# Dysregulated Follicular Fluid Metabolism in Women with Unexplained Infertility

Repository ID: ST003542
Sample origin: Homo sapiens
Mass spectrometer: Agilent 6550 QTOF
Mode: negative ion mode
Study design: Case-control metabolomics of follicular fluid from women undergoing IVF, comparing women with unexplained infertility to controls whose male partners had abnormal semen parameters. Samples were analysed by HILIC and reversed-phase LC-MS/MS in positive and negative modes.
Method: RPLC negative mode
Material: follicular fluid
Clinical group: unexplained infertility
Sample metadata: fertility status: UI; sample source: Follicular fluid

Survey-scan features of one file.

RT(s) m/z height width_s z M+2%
11 234.931 4.5e2 4 - -
14 332.694 3.1e2 7 - -
18 257.816 3.1e2 7 - -
20 126.877 5.2e2 11 - -
20 159.878 4.1e2 30 - -
20 158.920 3.9e2 24 - -
21 210.899 4.2e2 39 - -
21 320.700 4.0e2 16 - -
21 142.949 4.0e2 26 - -
22 150.885 4.9e2 14 - -
22 208.936 2.8e2 13 - -
24 136.892 3.9e2 11 - -
24 222.849 3.8e2 9 - -
25 116.928 3.4e2 7 - -
27 134.867 4.3e2 23 - -
29 208.903 4.5e2 24 - -
29 207.836 3.3e2 17 - -
30 170.871 4.0e2 11 - -
31 221.842 5.0e2 11 - -
32 156.954 8.7e2 16 - -
32 332.694 2.9e2 12 - -
35 256.764 3.8e2 8 - -
35 154.951 3.4e2 6 - -
40 143.887 5.8e2 7 - -
40 150.889 4.3e2 9 - -
40 234.934 3.7e2 8 - -
40 153.868 3.6e2 10 - -
42 222.848 5.0e2 30 - -
44 208.903 4.3e2 19 - -
44 415.646 3.1e2 9 - -
45 136.892 4.1e2 8 - -
46 205.839 2.8e2 6 - -
47 170.870 3.7e2 13 - -
48 158.891 3.2e2 10 - -
49 292.705 4.4e2 11 - -
49 255.820 2.7e2 9 - -
52 192.931 6.5e2 34 - -
54 132.888 7.5e2 13 - -
54 416.583 4.0e2 11 - -
54 330.697 3.5e2 7 - -
